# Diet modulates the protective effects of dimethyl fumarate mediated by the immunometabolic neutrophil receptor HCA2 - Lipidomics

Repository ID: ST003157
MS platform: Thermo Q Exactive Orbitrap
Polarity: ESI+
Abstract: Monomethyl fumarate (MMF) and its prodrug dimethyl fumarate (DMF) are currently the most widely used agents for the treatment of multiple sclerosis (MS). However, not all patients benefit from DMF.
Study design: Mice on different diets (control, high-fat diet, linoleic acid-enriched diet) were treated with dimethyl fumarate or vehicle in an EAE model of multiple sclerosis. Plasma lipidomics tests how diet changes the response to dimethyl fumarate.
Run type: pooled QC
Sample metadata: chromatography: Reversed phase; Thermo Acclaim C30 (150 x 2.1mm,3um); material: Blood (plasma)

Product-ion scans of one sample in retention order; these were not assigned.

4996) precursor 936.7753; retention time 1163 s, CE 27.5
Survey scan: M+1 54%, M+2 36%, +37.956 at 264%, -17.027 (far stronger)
'91.9477' '47'; '91.9540' '100'; '210.0122' '17'; '280.0087' '19'; '388.2628' '18'; '596.4540' '20'; '734.9157' '18'; '778.5436' '20'

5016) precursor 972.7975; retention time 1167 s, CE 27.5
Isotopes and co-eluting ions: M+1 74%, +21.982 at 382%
'81.0703' '28'; '91.9495' '100'; '91.9554' '48'; '188.8117' '24'; '287.8845' '25'; '546.5685' '29'; '709.0453' '28'; '813.8295' '28'

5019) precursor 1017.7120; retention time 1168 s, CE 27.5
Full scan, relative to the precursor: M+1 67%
'91.9497' '35'; '118.9200' '10'; '132.9183' '11'; '423.2490' '12'; '424.4150' '13'; '490.0047' '14'; '581.4912' '14'; '638.3073' '15'; '645.4839' '41'; '802.0206' '13'; '949.7325' '100'

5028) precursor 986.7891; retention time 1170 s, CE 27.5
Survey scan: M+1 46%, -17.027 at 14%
'91.9527' '100'; '234.1813' '50'; '274.8751' '53'; '461.8362' '57'; '512.9344' '62'; '702.2022' '65'; '862.7787' '64'

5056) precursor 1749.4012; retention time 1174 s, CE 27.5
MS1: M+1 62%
'127.1376' '20'; '155.2675' '23'; '177.7752' '27'; '305.6630' '30'; '378.7097' '32'; '547.9072' '34'; '598.9484' '40'; '706.4443' '38'; '999.7507' '100'; '1000.7527' '49'; '1388.3502' '46'

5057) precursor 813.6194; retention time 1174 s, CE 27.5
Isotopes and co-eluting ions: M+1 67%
'91.9485' '22'; '91.9538' '16'; '93.9803' '9'; '116.9440' '11'; '184.0747' '32'; '269.2314' '11'; '407.3426' '10'; '443.2244' '10'; '595.9022' '15'; '745.6324' '100'

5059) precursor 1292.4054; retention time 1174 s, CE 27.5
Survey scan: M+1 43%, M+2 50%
'91.9504' '86'; '167.0560' '61'; '225.0446' '74'; '239.0958' '100'; '262.8640' '46'; '299.0612' '56'; '505.7660' '61'; '578.8847' '49'; '639.1708' '51'; '764.1448' '59'; '1143.8403' '60'

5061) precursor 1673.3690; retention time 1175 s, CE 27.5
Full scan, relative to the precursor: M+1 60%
'121.1015' '4'; '162.5720' '4'; '182.8483' '5'; '197.7862' '6'; '272.8071' '5'; '282.6117' '6'; '431.9207' '6'; '444.6409' '6'; '621.4876' '7'; '622.4873' '7'; '645.4902' '21'; '809.4224' '7'; '923.7183' '9'; '949.7271' '100'; '950.7361' '70'; '1267.3718' '8'

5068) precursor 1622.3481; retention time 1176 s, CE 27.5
'127.2306' '2'; '138.4190' '3'; '152.4788' '4'; '223.2449' '4'; '270.1344' '3'; '389.9747' '4'; '482.0224' '4'; '573.4863' '6'; '595.4738' '9'; '619.4730' '9'; '645.4903' '9'; '666.4704' '5'; '745.6344' '6'; '873.7032' '21'; '899.7144' '100'; '957.4135' '5'; '1002.1669' '5'

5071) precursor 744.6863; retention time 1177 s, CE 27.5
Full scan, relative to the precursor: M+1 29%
'57.0705' '72'; '81.0704' '61'; '85.1014' '60'; '91.9484' '100'; '91.9543' '94'; '182.1034' '63'; '315.1249' '53'; '398.1513' '53'; '430.1039' '56'

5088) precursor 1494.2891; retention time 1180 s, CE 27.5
'264.8354' '9'; '335.6524' '9'; '373.7888' '8'; '374.6880' '8'; '461.3602' '9'; '467.4112' '16'; '489.3959' '10'; '490.4003' '9'; '521.4523' '10'; '543.4407' '11'; '545.4523' '10'; '571.4777' '9'; '608.7908' '10'; '745.6345' '49'; '746.6402' '51'; '771.6509' '96'; '772.6550' '100'; '927.0573' '9'

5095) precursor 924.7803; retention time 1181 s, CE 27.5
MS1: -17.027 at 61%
'67.0546' '65'; '81.0702' '89'; '91.9492' '100'; '93.0700' '40'; '95.0859' '57'; '96.0529' '31'; '105.0705' '44'; '109.1019' '36'; '126.1658' '32'; '134.0416' '29'; '147.1181' '35'; '203.1801' '47'; '210.8535' '37'; '217.1254' '30'; '225.8799' '32'; '274.8522' '31'; '403.9462' '33'; '495.2615' '33'; '522.5233' '30'; '639.4479' '35'; '645.4858' '54'; '893.4722' '37'

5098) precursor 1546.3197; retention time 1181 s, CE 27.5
'122.3624' '3'; '140.4785' '4'; '152.0516' '4'; '162.4951' '4'; '179.1073' '5'; '358.8304' '6'; '385.9038' '8'; '541.4222' '14'; '543.4399' '17'; '544.4469' '9'; '741.6826' '7'; '745.6339' '17'; '746.6364' '18'; '771.6520' '20'; '772.6592' '21'; '797.6691' '36'; '798.6660' '42'; '823.6826' '100'; '824.6844' '95'; '1253.3591' '8'

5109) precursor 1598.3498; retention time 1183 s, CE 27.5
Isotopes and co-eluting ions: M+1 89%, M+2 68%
'114.6795' '7'; '278.8255' '10'; '359.2895' '12'; '374.8661' '10'; '452.9218' '9'; '480.4687' '10'; '541.4233' '13'; '554.7128' '10'; '797.6616' '81'; '823.6815' '100'; '1051.8640' '14'; '1058.3535' '11'

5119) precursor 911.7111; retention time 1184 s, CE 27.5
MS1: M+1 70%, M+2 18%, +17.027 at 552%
'91.9484' '100'; '91.9543' '98'; '186.7965' '50'; '251.1848' '50'; '270.8770' '46'; '289.9542' '45'; '313.9249' '53'; '911.7206' '80'

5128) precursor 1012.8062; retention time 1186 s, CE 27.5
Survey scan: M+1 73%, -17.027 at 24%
'91.9502' '100'; '107.0997' '21'; '318.8881' '19'; '340.9749' '20'; '378.0822' '20'; '462.3421' '28'; '875.6379' '29'; '930.7980' '27'

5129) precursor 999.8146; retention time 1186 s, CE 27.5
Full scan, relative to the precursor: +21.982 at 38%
'91.9477' '54'; '91.9531' '100'; '110.8473' '39'; '118.9764' '34'; '123.8573' '36'; '253.2956' '39'; '317.9329' '41'; '465.1131' '36'; '491.7404' '39'; '491.9612' '37'; '567.4930' '40'; '985.4351' '48'

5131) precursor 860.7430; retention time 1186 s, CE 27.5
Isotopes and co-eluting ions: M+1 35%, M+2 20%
'60.0562' '24'; '60.0813' '39'; '60.9892' '19'; '91.9505' '100'; '96.9946' '19'; '575.2382' '22'; '638.9498' '24'

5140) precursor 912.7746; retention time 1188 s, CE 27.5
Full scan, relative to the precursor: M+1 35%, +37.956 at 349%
'91.9500' '100'; '110.9176' '27'; '133.9779' '27'; '363.6742' '30'; '852.6749' '31'

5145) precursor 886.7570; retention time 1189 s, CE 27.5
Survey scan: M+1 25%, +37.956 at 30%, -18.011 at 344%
'91.9493' '100'; '205.9394' '33'; '272.1578' '31'; '425.1983' '32'; '497.3763' '42'

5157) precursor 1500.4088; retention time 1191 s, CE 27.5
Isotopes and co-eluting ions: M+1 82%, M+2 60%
'148.1528' '32'; '167.0563' '57'; '225.0423' '43'; '239.0957' '100'; '299.0636' '97'; '329.4503' '29'; '355.0718' '46'; '359.0290' '60'; '386.8145' '28'; '459.8043' '33'; '461.6125' '29'

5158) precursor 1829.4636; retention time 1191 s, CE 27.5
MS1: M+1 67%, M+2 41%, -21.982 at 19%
'161.5646' '13'; '169.3311' '11'; '195.1824' '14'; '222.9023' '19'; '329.5337' '17'; '378.0357' '29'; '391.9582' '19'; '671.5067' '29'; '876.7179' '22'; '925.7368' '62'; '926.7392' '26'; '975.7483' '100'; '976.7490' '49'

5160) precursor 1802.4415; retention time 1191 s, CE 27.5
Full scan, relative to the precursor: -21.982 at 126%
'136.3002' '42'; '161.6637' '41'; '162.8923' '44'; '199.4169' '49'; '217.2601' '57'; '225.3118' '57'; '228.3795' '52'; '268.5455' '58'; '277.7576' '61'; '287.0859' '57'; '322.5767' '54'; '411.0092' '64'; '475.1882' '62'; '496.6823' '59'; '552.3731' '69'; '815.8234' '76'; '852.3760' '77'; '925.7260' '96'; '954.1907' '72'; '955.8176' '76'; '975.7480' '100'; '1451.7703' '77'

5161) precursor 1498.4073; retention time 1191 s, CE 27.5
'152.1518' '67'; '239.0956' '92'; '312.7987' '71'; '347.6712' '60'; '355.0730' '86'; '359.0300' '100'; '473.1266' '75'; '663.5234' '70'; '1056.6522' '78'; '1221.6378' '83'

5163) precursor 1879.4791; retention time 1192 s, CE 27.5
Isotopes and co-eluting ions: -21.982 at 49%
'139.7797' '38'; '149.6909' '44'; '176.8039' '41'; '182.2292' '46'; '268.4977' '61'; '309.1810' '54'; '313.1414' '56'; '385.5501' '62'; '385.6063' '68'; '499.4243' '63'; '1001.7599' '100'; '1262.0729' '86'

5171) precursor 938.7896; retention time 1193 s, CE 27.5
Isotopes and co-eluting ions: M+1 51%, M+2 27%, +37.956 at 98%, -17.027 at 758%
'86.0123' '33'; '91.9485' '100'; '91.9546' '55'; '105.8762' '28'; '109.0646' '33'; '122.1514' '35'; '154.8022' '32'; '244.2498' '40'; '674.0099' '35'; '743.0813' '44'

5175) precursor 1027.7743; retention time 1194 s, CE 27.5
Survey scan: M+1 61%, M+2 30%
'76.0519' '21'; '91.9466' '25'; '91.9519' '100'; '108.0174' '22'; '325.2119' '33'; '417.2283' '23'; '470.6509' '25'; '715.1928' '26'; '912.9661' '25'; '1027.7666' '64'

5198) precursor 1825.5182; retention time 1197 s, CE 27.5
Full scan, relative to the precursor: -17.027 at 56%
'345.7426' '30'; '383.1165' '32'; '387.3425' '31'; '480.4905' '33'; '528.7086' '34'; '599.5108' '100'; '1111.8109' '48'; '1606.3915' '54'

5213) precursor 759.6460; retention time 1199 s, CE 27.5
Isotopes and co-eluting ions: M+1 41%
'85.1016' '17'; '90.8848' '13'; '91.9507' '59'; '179.2048' '14'; '184.0740' '74'; '356.0802' '16'; '554.6277' '16'; '667.5311' '16'; '759.6495' '100'

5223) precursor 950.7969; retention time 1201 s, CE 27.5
'67.0546' '100'; '69.0703' '56'; '81.0703' '100'; '83.0859' '46'; '91.0544' '82'; '91.9484' '67'; '91.9544' '53'; '93.0705' '52'; '95.0860' '88'; '96.0893' '41'; '105.0703' '44'; '107.0861' '50'; '109.1014' '38'; '119.0861' '38'; '122.1053' '56'; '131.0857' '37'; '134.1051' '43'; '204.1847' '42'; '340.2919' '41'; '341.2936' '39'; '604.5326' '48'; '647.4987' '49'

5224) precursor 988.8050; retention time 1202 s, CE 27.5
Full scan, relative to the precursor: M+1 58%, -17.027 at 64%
'91.9476' '46'; '91.9538' '100'; '116.0735' '17'; '194.8876' '17'; '226.9521' '23'; '439.1140' '18'; '645.1221' '20'; '742.2794' '18'; '778.6526' '20'

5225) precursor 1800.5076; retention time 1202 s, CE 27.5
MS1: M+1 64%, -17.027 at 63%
'127.6615' '19'; '132.7258' '24'; '133.1012' '27'; '171.1561' '27'; '263.2369' '35'; '265.2180' '33'; '276.3463' '31'; '360.0817' '35'; '575.5068' '100'; '581.4001' '37'; '584.4058' '35'; '599.5020' '77'; '1189.9215' '43'; '1303.8344' '43'

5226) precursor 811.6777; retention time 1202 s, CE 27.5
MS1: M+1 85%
'75.9216' '15'; '76.0765' '14'; '83.1075' '16'; '91.9507' '100'; '184.0744' '46'; '252.8817' '16'; '511.4848' '17'; '655.0912' '18'; '705.5107' '17'; '811.6777' '84'

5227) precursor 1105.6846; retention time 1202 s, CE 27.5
'90.9769' '100'; '91.9495' '46'; '91.9547' '25'; '158.9645' '96'; '176.1258' '18'

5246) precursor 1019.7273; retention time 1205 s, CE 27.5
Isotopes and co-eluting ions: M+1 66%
'77.0417' '13'; '91.9513' '63'; '120.9142' '11'; '211.2215' '12'; '549.2229' '13'; '801.7422' '14'; '951.7425' '100'

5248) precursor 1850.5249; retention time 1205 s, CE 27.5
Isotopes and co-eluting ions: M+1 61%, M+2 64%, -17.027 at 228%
'132.9483' '45'; '161.9057' '45'; '165.9149' '53'; '182.8694' '41'; '215.7790' '48'; '339.0181' '53'; '387.8273' '54'; '485.7354' '67'; '508.1513' '79'; '729.7629' '69'; '866.0459' '82'; '1589.8168' '100'; '1635.5006' '94'

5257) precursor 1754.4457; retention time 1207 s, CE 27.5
'151.2831' '8'; '223.4457' '11'; '229.0154' '10'; '242.1393' '10'; '348.1216' '11'; '425.7235' '12'; '619.4762' '20'; '691.4364' '14'; '875.7130' '85'; '876.7122' '54'; '901.7263' '100'; '902.7302' '71'; '1389.8787' '18'

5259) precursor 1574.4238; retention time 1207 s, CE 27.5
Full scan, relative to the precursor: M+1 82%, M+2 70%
'110.6953' '36'; '128.4827' '41'; '164.0017' '46'; '167.0558' '60'; '181.7880' '46'; '225.0432' '66'; '239.0948' '90'; '299.0631' '77'; '300.3170' '55'; '359.0292' '88'; '741.1251' '100'; '773.6691' '67'; '1140.5420' '80'; '1211.3833' '84'; '1382.5790' '80'

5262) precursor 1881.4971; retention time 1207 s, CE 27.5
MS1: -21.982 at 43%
'133.1003' '16'; '182.5770' '18'; '272.5328' '21'; '323.3255' '24'; '412.4496' '25'; '951.7494' '100'; '952.7558' '78'; '977.7438' '32'; '1079.3652' '27'; '1147.7571' '32'; '1384.9049' '35'; '1541.4634' '30'

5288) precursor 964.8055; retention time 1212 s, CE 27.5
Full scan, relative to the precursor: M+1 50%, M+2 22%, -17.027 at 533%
'91.9509' '100'; '113.0160' '17'; '193.1017' '21'; '370.1006' '20'

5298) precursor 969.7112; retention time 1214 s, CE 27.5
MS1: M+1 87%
'69.9519' '8'; '73.8919' '8'; '91.9536' '38'; '103.8524' '9'; '149.1050' '9'; '189.1576' '10'; '391.7054' '11'; '427.7652' '11'; '597.4825' '12'; '658.9617' '10'; '833.1311' '10'; '901.7271' '100'; '940.7181' '10'

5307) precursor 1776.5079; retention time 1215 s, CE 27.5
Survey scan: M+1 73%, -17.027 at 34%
'173.6947' '25'; '218.3813' '23'; '488.9909' '29'; '575.5065' '100'; '708.8357' '35'; '850.7941' '39'; '1356.1726' '41'; '1587.9021' '40'; '1614.3458' '40'

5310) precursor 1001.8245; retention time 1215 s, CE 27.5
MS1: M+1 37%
'79.9483' '15'; '81.0699' '20'; '91.9518' '100'; '240.2806' '19'; '279.0106' '18'; '364.1422' '19'; '625.6119' '27'; '653.8656' '24'

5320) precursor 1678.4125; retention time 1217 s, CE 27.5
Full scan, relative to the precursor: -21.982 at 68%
'313.2763' '3'; '336.3590' '4'; '375.7775' '3'; '547.4772' '4'; '550.4926' '5'; '571.4757' '4'; '575.5065' '11'; '576.5083' '7'; '577.5150' '5'; '597.4894' '10'; '599.4994' '4'; '601.5203' '8'; '621.4930' '5'; '623.5027' '10'; '645.4875' '20'; '647.5082' '7'; '651.1650' '4'; '799.6865' '17'; '901.7281' '100'; '927.7463' '74'; '1329.3967' '5'; '1443.8767' '4'

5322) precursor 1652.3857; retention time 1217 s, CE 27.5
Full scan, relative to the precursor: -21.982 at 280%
'220.2280' '4'; '304.9660' '4'; '327.2306' '4'; '360.0307' '4'; '522.4683' '6'; '547.4758' '6'; '549.4900' '7'; '550.4973' '8'; '573.4931' '8'; '575.5035' '9'; '576.5138' '12'; '597.4899' '10'; '602.5223' '8'; '621.4875' '6'; '645.4927' '8'; '773.6558' '7'; '875.7156' '7'; '901.7280' '100'; '986.3237' '5'; '992.0137' '5'; '1512.1620' '5'; '1644.3855' '6'

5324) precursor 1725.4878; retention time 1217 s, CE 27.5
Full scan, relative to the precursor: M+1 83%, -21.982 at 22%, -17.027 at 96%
'119.0855' '18'; '121.1014' '14'; '149.1330' '16'; '158.1529' '17'; '184.0088' '20'; '187.3181' '21'; '192.0102' '22'; '203.1795' '35'; '210.0707' '18'; '222.2395' '21'; '268.8997' '21'; '313.2751' '34'; '321.7370' '24'; '337.2764' '38'; '547.4739' '37'; '575.4241' '26'; '575.5088' '100'; '594.5856' '28'; '601.5221' '89'; '689.3873' '29'; '1191.0482' '35'; '1401.0259' '35'

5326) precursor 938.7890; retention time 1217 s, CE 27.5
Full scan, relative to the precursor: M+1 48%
'90.9828' '25'; '91.9499' '100'; '134.0180' '24'; '449.2896' '35'; '556.0284' '27'; '675.0884' '31'

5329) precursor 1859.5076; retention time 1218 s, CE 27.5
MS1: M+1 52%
'133.7638' '38'; '142.4361' '48'; '146.1304' '47'; '151.6554' '49'; '194.9010' '54'; '213.3091' '65'; '407.1846' '78'; '659.2776' '82'; '953.7462' '100'

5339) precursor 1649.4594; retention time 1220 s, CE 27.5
'121.1015' '16'; '123.1167' '14'; '135.1170' '11'; '149.1324' '9'; '183.9028' '8'; '206.7344' '11'; '237.2228' '14'; '263.2384' '16'; '265.2519' '10'; '325.7663' '10'; '360.0587' '12'; '521.4602' '26'; '523.4738' '13'; '547.4758' '31'; '549.4905' '69'; '550.4959' '19'; '573.4928' '57'; '574.4936' '24'; '575.5052' '100'; '576.5118' '29'; '601.5215' '76'; '602.5270' '36'

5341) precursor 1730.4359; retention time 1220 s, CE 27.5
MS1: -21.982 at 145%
'185.8397' '4'; '204.6579' '6'; '238.9254' '5'; '246.0416' '5'; '431.4796' '6'; '573.4902' '8'; '574.4935' '7'; '575.5037' '18'; '576.5120' '10'; '599.5061' '11'; '600.5135' '8'; '601.5208' '24'; '602.5244' '19'; '603.5319' '15'; '623.5054' '13'; '645.4892' '10'; '648.7001' '6'; '825.7009' '15'; '851.7214' '30'; '901.7269' '100'; '927.7472' '60'; '953.7626' '21'

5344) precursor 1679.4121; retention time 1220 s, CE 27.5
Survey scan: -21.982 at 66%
'221.1747' '17'; '258.6624' '21'; '278.1019' '20'; '311.0002' '20'; '420.0618' '23'; '550.4938' '25'; '576.5081' '34'; '645.4891' '36'; '677.4383' '27'; '901.7231' '100'; '902.7421' '93'; '916.2515' '26'; '927.7443' '67'; '928.7457' '98'; '944.9430' '25'; '1111.3718' '28'

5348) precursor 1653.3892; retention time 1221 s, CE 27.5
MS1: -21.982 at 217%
'118.9304' '18'; '150.0186' '22'; '160.6121' '17'; '354.5493' '24'; '364.8174' '27'; '428.3104' '31'; '575.5051' '39'; '576.5029' '29'; '584.3934' '34'; '766.8723' '39'; '901.7335' '84'; '902.7360' '100'; '1236.5031' '36'; '1428.9944' '43'

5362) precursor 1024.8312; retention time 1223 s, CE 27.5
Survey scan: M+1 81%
'79.0544' '38'; '81.0701' '100'; '83.0858' '42'; '91.0547' '78'; '91.9516' '80'; '93.0702' '84'; '95.0858' '99'; '107.0859' '60'; '117.0706' '39'; '119.0860' '71'; '121.1018' '81'; '129.0706' '33'; '131.0856' '67'; '133.1014' '50'; '135.1168' '37'; '145.1017' '44'; '159.1175' '35'; '171.1170' '36'; '184.0744' '74'; '677.5390' '34'; '801.7147' '32'; '1006.5474' '37'

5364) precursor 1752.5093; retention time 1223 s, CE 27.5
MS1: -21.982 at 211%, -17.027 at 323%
'121.1013' '9'; '133.1006' '9'; '135.1173' '11'; '184.8512' '10'; '322.0896' '12'; '391.2456' '14'; '457.4799' '16'; '522.2946' '16'; '575.5045' '100'; '576.5109' '17'; '599.5079' '41'; '601.5208' '34'; '702.5084' '17'; '999.3674' '18'

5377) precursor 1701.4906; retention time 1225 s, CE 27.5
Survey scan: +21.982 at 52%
'121.1011' '7'; '123.1169' '8'; '135.1171' '8'; '149.1324' '5'; '175.1492' '5'; '263.2372' '13'; '331.2270' '5'; '547.4788' '10'; '549.4908' '22'; '550.4927' '9'; '573.4900' '28'; '574.4921' '7'; '575.5058' '100'; '576.5089' '32'; '599.5065' '43'; '600.5107' '18'; '601.5237' '35'; '602.5274' '12'; '651.9080' '7'; '672.5641' '6'; '984.5988' '7'; '1366.8607' '7'

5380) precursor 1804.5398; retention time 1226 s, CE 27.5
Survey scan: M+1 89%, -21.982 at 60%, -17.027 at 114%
'131.0857' '12'; '149.1329' '13'; '263.2393' '17'; '265.2541' '20'; '337.2764' '11'; '339.2915' '17'; '346.6211' '9'; '575.5068' '80'; '576.5134' '23'; '577.5256' '36'; '578.5309' '13'; '599.5031' '53'; '600.5081' '18'; '601.5247' '100'; '602.5280' '23'; '603.5428' '25'; '625.5258' '13'; '649.5237' '31'; '650.5302' '18'; '651.5432' '15'; '823.0222' '10'; '1480.1930' '11'

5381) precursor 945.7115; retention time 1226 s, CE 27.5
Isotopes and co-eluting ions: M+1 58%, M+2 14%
'68.0885' '3'; '75.0922' '2'; '81.0706' '4'; '91.9477' '9'; '91.9540' '21'; '98.0794' '3'; '209.9822' '4'; '268.1389' '3'; '435.1647' '3'; '575.5020' '11'; '597.4854' '14'; '621.4863' '12'; '697.9172' '4'; '783.9022' '5'; '877.5594' '5'; '877.7295' '100'

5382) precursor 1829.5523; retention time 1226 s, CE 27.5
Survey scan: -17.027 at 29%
'133.1019' '20'; '135.1173' '26'; '136.7379' '11'; '142.1320' '10'; '167.5562' '10'; '173.1330' '14'; '225.6256' '13'; '318.9697' '14'; '339.2892' '22'; '421.6528' '14'; '599.5031' '31'; '601.5234' '100'; '602.5239' '28'; '603.5377' '30'; '649.5273' '30'; '650.5245' '18'; '1235.0424' '20'

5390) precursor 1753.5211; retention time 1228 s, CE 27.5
'121.1017' '10'; '123.1172' '10'; '133.1012' '6'; '135.1174' '10'; '147.1171' '5'; '149.1325' '7'; '163.1486' '5'; '175.1484' '5'; '245.2272' '7'; '263.2375' '18'; '265.2539' '8'; '319.2646' '5'; '337.2755' '8'; '573.4917' '7'; '575.5060' '89'; '576.5095' '25'; '577.5210' '8'; '599.5054' '96'; '600.5085' '30'; '601.5209' '100'; '602.5249' '33'; '603.5397' '5'

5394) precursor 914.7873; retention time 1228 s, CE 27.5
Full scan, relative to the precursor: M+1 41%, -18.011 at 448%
'91.9491' '100'; '95.0858' '82'; '322.3840' '65'; '534.0197' '60'
